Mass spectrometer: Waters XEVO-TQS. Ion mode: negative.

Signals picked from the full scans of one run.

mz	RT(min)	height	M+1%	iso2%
203.034	0.10	2.4e6	-	-
58.433	0.14	8.9e6	-	-
59.393	0.14	6.9e6	-	-
58.369	0.14	5.4e6	-	-
140.534	0.20	3.8e6	-	-
58.240	0.20	2.7e6	-	-
141.558	0.20	9.0e5	-	-
59.713	0.24	1.7e6	-	-
135.026	0.31	9.7e6	-	-
134.514	0.31	7.0e6	-	-
132.657	0.31	6.5e6	-	-
135.090	0.31	5.7e6	-	-
169.287	0.31	4.4e6	-	-
168.774	0.31	4.2e6	-	-
132.529	0.31	4.2e6	-	-
136.499	0.31	3.4e6	-	-
133.233	0.31	2.5e6	-	-
136.435	0.31	1.8e6	-	-
137.268	0.31	1.3e6	-	-
213.279	0.31	8.3e5	-	-
134.898	0.34	1.2e7	-	-
134.706	0.34	9.5e6	-	-
134.770	0.34	8.6e6	-	-
132.977	0.34	7.9e6	-	-
135.154	0.34	7.6e6	-	-
133.041	0.34	7.5e6	-	-
132.721	0.34	6.9e6	-	-
232.809	0.34	6.9e6	-	-
169.030	0.34	6.6e6	-	-
233.002	0.34	6.0e6	-	-
133.105	0.34	5.8e6	-	-
169.222	0.34	5.7e6	-	-
133.169	0.34	5.7e6	-	-
225.125	0.34	5.7e6	-	-
225.189	0.34	5.6e6	-	-
132.593	0.34	5.5e6	-	-
168.902	0.34	5.4e6	-	-
169.094	0.34	5.3e6	-	-
168.838	0.34	5.3e6	-	-
168.966	0.34	4.9e6	-	-
168.710	0.34	4.8e6	-	-
232.681	0.34	4.8e6	-	-
169.158	0.34	4.7e6	-	-
171.016	0.34	4.7e6	-	-
232.874	0.34	4.7e6	-	-
136.819	0.34	4.6e6	-	-
233.130	0.34	4.3e6	-	-
232.745	0.34	4.2e6	-	-
168.582	0.34	3.8e6	-	-
225.061	0.34	3.7e6	-	-
232.938	0.34	3.6e6	-	-
137.011	0.34	3.5e6	-	-
233.194	0.34	3.5e6	-	-
225.254	0.34	3.5e6	-	-
232.553	0.34	3.5e6	-	-
232.297	0.34	3.3e6	-	-
168.646	0.34	3.2e6	-	-
234.474	0.34	3.0e6	-	-
171.144	0.34	2.9e6	-	-
213.087	0.34	2.8e6	-	-
136.755	0.34	2.8e6	-	-
233.066	0.34	2.8e6	-	-
168.518	0.34	2.6e6	-	-
136.627	0.34	2.4e6	-	-
212.767	0.34	2.4e6	-	-
213.023	0.34	1.7e6	-	-
236.908	0.34	1.6e6	-	-
212.639	0.34	1.5e6	-	-
212.831	0.34	1.4e6	-	-
169.415	0.34	1.4e6	-	-
254.709	0.34	1.1e6	-	-
178.572	0.34	1.1e6	-	-
182.990	0.34	1.0e6	-	-
218.978	0.34	8.6e5	-	-
216.417	0.41	2.0e6	-	-
174.730	0.44	1.0e6	-	-
62.147	0.48	1.7e6	-	-
175.114	0.48	1.1e6	-	-
212.575	0.48	1.1e6	-	-
218.466	0.48	1.0e6	-	-
219.362	0.48	7.9e5	-	-
140.982	0.51	3.6e6	-	-
141.174	0.51	2.5e6	-	-
132.401	0.51	1.6e6	-	-
60.034	0.51	1.4e6	-	-
829.445	0.51	6.6e5	-	-
59.393	0.54	7.6e6	-	-
58.240	0.54	2.5e6	-	-
255.285	0.54	2.0e6	-	-
58.112	0.54	1.7e6	-	-
59.778	0.54	1.5e6	-	-
174.858	0.54	1.5e6	-	-
60.290	0.54	1.4e6	-	-
134.386	0.54	1.3e6	-	-
133.297	0.54	1.2e6	-	-
182.542	0.54	1.2e6	-	-
218.338	0.54	1.1e6	-	-
61.891	0.54	1.1e6	-	-
213.407	0.54	6.9e5	-	-
58.369	0.58	6.5e6	-	-
59.649	0.58	1.9e6	-	-
217.569	0.58	1.8e6	-	-
168.518	0.58	1.5e6	-	-
202.649	0.58	1.4e6	-	-
61.699	0.58	1.3e6	-	-
217.890	0.58	9.9e5	-	-
219.106	0.58	8.9e5	-	-
178.892	0.58	8.6e5	-	-
135.923	0.58	6.4e5	-	-
62.211	0.61	1.9e6	-	-
58.176	0.61	1.6e6	-	-
219.298	0.61	1.5e6	-	-
182.862	0.61	1.2e6	-	-
62.083	0.61	1.1e6	-	-
255.669	0.61	1.1e6	-	-
59.713	0.61	9.9e5	-	-
241.262	0.61	7.6e5	-	-
219.170	0.61	7.4e5	-	-
283.011	0.61	6.3e5	-	-
255.477	0.65	8.5e5	-	-
96.858	0.65	7.9e5	-	-
99.100	0.65	7.5e5	-	-
219.234	0.68	1.0e6	-	-
218.082	0.71	1.3e6	-	-
232.938	0.75	1.9e6	-	-
174.474	0.75	1.4e6	-	-
283.587	0.75	1.0e6	-	-
224.933	0.75	9.3e5	-	-
218.786	0.75	7.7e5	-	-
224.997	0.78	8.2e5	-	-
254.837	0.78	7.6e5	-	-
59.585	0.85	2.4e6	-	-
59.521	0.85	1.9e6	-	-
183.054	0.85	1.6e6	-	-
217.762	0.85	1.5e6	-	-
169.415	0.85	1.1e6	-	-
59.970	0.85	9.8e5	-	-
58.433	0.88	1.1e7	-	-
59.393	0.88	7.7e6	-	-
58.369	0.88	5.7e6	-	-
141.046	0.88	3.7e6	-	-
58.240	0.88	3.3e6	-	-
58.305	0.88	3.2e6	-	-
58.176	0.88	2.9e6	-	-
140.982	0.88	2.5e6	-	-
136.563	0.88	1.4e6	-	-
140.790	0.92	3.2e6	-	-
141.174	0.92	2.9e6	-	-
59.713	0.92	1.7e6	-	-
168.518	0.92	1.3e6	-	-
183.246	0.92	1.1e6	-	-
283.523	0.92	1.0e6	-	-
174.602	0.92	7.9e5	-	-
217.505	0.95	3.0e6	-	-
168.582	0.95	2.4e6	-	-
59.842	0.95	2.0e6	-	-
135.218	0.95	1.9e6	-	-
59.906	0.95	1.7e6	-	-
169.351	0.95	1.6e6	-	-
233.322	0.95	1.5e6	-	-
218.850	0.95	1.4e6	-	-
60.226	0.95	1.4e6	-	-
255.605	0.95	1.3e6	-	-
255.733	0.95	1.1e6	-	-
58.048	0.95	1.0e6	-	-
112.612	0.95	8.9e5	-	-
127.085	0.95	8.6e5	-	-
113.189	0.95	7.8e5	-	-
176.843	0.95	6.7e5	-	-
156.927	0.95	5.0e5	-	-
141.430	0.99	1.8e6	-	-
232.617	0.99	1.4e6	-	-
60.034	0.99	1.3e6	-	-
174.794	0.99	1.3e6	-	-
97.114	0.99	9.6e5	-	-
235.051	0.99	7.5e5	-	-
136.243	1.02	1.5e6	-	-
282.819	1.02	8.8e5	-	-
118.696	1.02	7.7e5	-	-
60.162	1.05	1.2e6	-	-
112.868	1.05	1.1e6	-	-
234.731	1.09	9.8e5	-	-
202.457	1.12	1.2e6	-	-
240.878	1.12	1.1e6	-	-
241.070	1.12	9.3e5	-	-
220.835	1.16	1.2e6	-	-
218.914	1.19	8.8e5	-	-
61.699	1.22	2.8e6	-	-
59.521	1.22	2.2e6	-	-
168.902	1.22	1.3e6	-	-
119.144	1.22	1.1e6	-	-
218.146	1.22	1.0e6	-	-
175.050	1.22	9.3e5	-	-
178.764	1.22	9.0e5	-	-
217.890	1.22	8.7e5	-	-
58.433	1.26	1.1e7	-	-
135.154	1.26	3.4e6	-	-
112.997	1.26	2.4e6	-	-
62.211	1.26	2.3e6	-	-
135.346	1.26	2.2e6	-	-
58.112	1.26	1.9e6	-	-
133.297	1.26	1.8e6	-	-
62.019	1.26	1.7e6	-	-
60.098	1.26	1.5e6	-	-
168.518	1.26	1.5e6	-	-
218.850	1.26	9.5e5	-	-
96.922	1.26	9.4e5	-	-
226.918	1.26	7.5e5	-	-
838.343	1.26	7.2e5	-	-
59.393	1.29	7.2e6	-	-
58.369	1.29	5.7e6	-	-
59.906	1.29	2.1e6	-	-
183.054	1.29	2.0e6	-	-
59.585	1.29	1.8e6	-	-
156.991	1.29	1.4e6	-	-
182.734	1.29	1.3e6	-	-
59.713	1.29	1.2e6	-	-
126.509	1.29	6.3e5	-	-
58.305	1.33	3.0e6	-	-
58.176	1.33	1.9e6	-	-
203.354	1.33	1.5e6	-	-
59.970	1.33	1.5e6	-	-
61.507	1.33	1.3e6	-	-
112.932	1.33	1.3e6	-	-
233.258	1.33	1.0e6	-	-
224.933	1.33	9.8e5	-	-
217.569	1.36	3.0e6	-	-
218.658	1.36	1.9e6	-	-
254.965	1.36	1.7e6	-	-
182.926	1.36	1.6e6	-	-
227.046	1.36	1.3e6	-	-
283.203	1.36	1.3e6	-	-
224.613	1.36	9.6e5	-	-
282.883	1.36	9.2e5	-	-
255.029	1.43	2.3e6	-	-
254.837	1.43	2.0e6	-	-
140.534	1.43	1.6e6	-	-
283.075	1.43	1.2e6	-	-
254.709	1.43	7.8e5	-	-
96.666	1.43	7.2e5	-	-
182.990	1.50	1.7e6	-	-
202.521	1.53	2.2e6	-	-
171.080	1.53	1.0e6	-	-
59.393	1.60	7.4e6	-	-
61.827	1.60	2.0e6	-	-
141.046	1.60	1.8e6	-	-
113.125	1.60	1.7e6	-	-
174.666	1.60	1.5e6	-	-
170.631	1.60	1.1e6	-	-
169.158	1.60	1.1e6	-	-
96.986	1.60	9.2e5	-	-
224.421	1.60	8.0e5	-	-
118.824	1.60	7.9e5	-	-
255.733	1.60	6.6e5	-	-
59.457	1.63	3.6e6	-	-
224.869	1.63	3.4e6	-	-
224.805	1.63	3.0e6	-	-
225.189	1.63	2.8e6	-	-
224.933	1.63	2.4e6	-	-
140.918	1.63	2.1e6	-	-
226.406	1.63	2.0e6	-	-
62.275	1.63	1.9e6	-	-
182.670	1.63	1.8e6	-	-
158.208	1.63	1.5e6	-	-
212.895	1.63	1.3e6	-	-
175.242	1.63	1.2e6	-	-
226.918	1.63	1.2e6	-	-
240.814	1.63	1.1e6	-	-
97.178	1.63	1.0e6	-	-
155.390	1.63	1.0e6	-	-
155.326	1.63	8.3e5	-	-
135.795	1.67	3.7e6	-	-
225.254	1.67	2.9e6	-	-
224.997	1.67	2.9e6	-	-
58.305	1.67	2.8e6	-	-
225.125	1.67	2.7e6	-	-
61.699	1.67	2.2e6	-	-
62.147	1.67	2.2e6	-	-
58.176	1.67	2.0e6	-	-
182.798	1.67	2.0e6	-	-
183.246	1.67	1.6e6	-	-
183.311	1.67	1.6e6	-	-
178.956	1.67	1.5e6	-	-
225.638	1.67	1.3e6	-	-
113.061	1.67	1.3e6	-	-
155.454	1.67	1.2e6	-	-
158.144	1.67	1.0e6	-	-
179.020	1.67	1.0e6	-	-
58.433	1.70	1.1e7	-	-
135.731	1.70	3.1e6	-	-
135.603	1.70	3.1e6	-	-
225.382	1.70	2.9e6	-	-
61.763	1.70	2.8e6	-	-
225.061	1.70	2.7e6	-	-
183.118	1.70	2.1e6	-	-
141.302	1.70	2.0e6	-	-
224.677	1.70	1.9e6	-	-
62.083	1.70	1.8e6	-	-
182.606	1.70	1.7e6	-	-
178.892	1.70	1.4e6	-	-
112.868	1.70	1.2e6	-	-
189.010	1.70	1.2e6	-	-
178.572	1.70	9.3e5	-	-
61.955	1.73	3.1e6	-	-
156.159	1.73	1.9e6	-	-
157.632	1.73	1.9e6	-	-
182.542	1.73	1.6e6	-	-
155.518	1.73	1.0e6	-	-
179.340	1.73	8.6e5	-	-
168.838	1.73	6.8e5	-	-
182.862	1.77	2.0e6	-	-
158.016	1.77	1.7e6	-	-
171.208	1.77	1.3e6	-	-
178.764	1.77	1.1e6	-	-
224.741	1.80	2.4e6	-	-
157.952	1.80	1.3e6	-	-
180.813	1.84	2.0e6	-	-
225.318	1.84	1.9e6	-	-
221.924	1.90	2.1e6	-	-
157.183	1.90	1.6e6	-	-
232.169	1.94	4.7e6	-	-
335.003	1.94	3.2e6	-	-
336.348	1.94	2.3e6	-	-
134.194	1.94	1.9e6	-	-
253.428	1.94	1.9e6	-	-
61.763	1.94	1.7e6	-	-
160.001	1.94	1.6e6	-	-
138.804	1.94	1.1e6	-	-
59.393	1.97	6.4e6	-	-
334.299	1.97	3.6e6	-	-
334.939	1.97	3.5e6	-	-
231.337	1.97	3.1e6	-	-
257.590	1.97	2.2e6	-	-
135.410	1.97	1.7e6	-	-
237.356	1.97	1.7e6	-	-
62.083	1.97	1.4e6	-	-
233.962	1.97	1.4e6	-	-
236.908	2.01	1.0e7	-	-
332.762	2.01	7.2e6	-	-
231.273	2.01	7.2e6	-	-
133.297	2.01	6.3e6	-	-
334.491	2.01	6.1e6	-	-
330.649	2.01	5.3e6	-	-
135.346	2.01	5.2e6	-	-
334.683	2.01	5.0e6	-	-
333.146	2.01	4.9e6	-	-
334.619	2.01	4.5e6	-	-
333.082	2.01	4.4e6	-	-
334.363	2.01	4.0e6	-	-
330.841	2.01	4.0e6	-	-
334.235	2.01	3.7e6	-	-
335.131	2.01	3.6e6	-	-
203.226	2.01	3.3e6	-	-
328.920	2.01	2.7e6	-	-
238.893	2.01	2.6e6	-	-
61.635	2.01	2.5e6	-	-
203.354	2.01	2.5e6	-	-
233.450	2.01	2.2e6	-	-
157.119	2.01	2.2e6	-	-
212.959	2.01	2.1e6	-	-
155.454	2.01	2.1e6	-	-
223.397	2.01	2.1e6	-	-
232.105	2.01	2.0e6	-	-
324.823	2.01	1.9e6	-	-
239.085	2.01	1.8e6	-	-
188.946	2.01	1.8e6	-	-
189.970	2.01	1.8e6	-	-
61.891	2.01	1.7e6	-	-
61.699	2.01	1.7e6	-	-
158.848	2.01	1.6e6	-	-
159.233	2.01	1.5e6	-	-
155.390	2.01	1.4e6	-	-
189.202	2.01	1.4e6	-	-
332.058	2.01	1.3e6	-	-
58.433	2.04	1.0e7	-	-
332.442	2.04	7.3e6	-	-
58.369	2.04	6.4e6	-	-
332.314	2.04	6.2e6	-	-
332.954	2.04	5.5e6	-	-
235.307	2.04	5.4e6	-	-
334.555	2.04	5.4e6	-	-
330.777	2.04	5.0e6	-	-
334.427	2.04	4.5e6	-	-
233.386	2.04	4.3e6	-	-
334.875	2.04	3.8e6	-	-
328.472	2.04	3.6e6	-	-
328.344	2.04	3.2e6	-	-
59.457	2.04	3.1e6	-	-
203.290	2.04	3.1e6	-	-
221.988	2.04	2.9e6	-	-
221.796	2.04	2.9e6	-	-
157.376	2.04	2.6e6	-	-
239.021	2.04	2.3e6	-	-
328.792	2.04	2.3e6	-	-
225.830	2.04	2.3e6	-	-
157.824	2.04	2.1e6	-	-
337.052	2.04	2.1e6	-	-
58.240	2.04	2.1e6	-	-
225.574	2.04	2.0e6	-	-
159.809	2.04	2.0e6	-	-
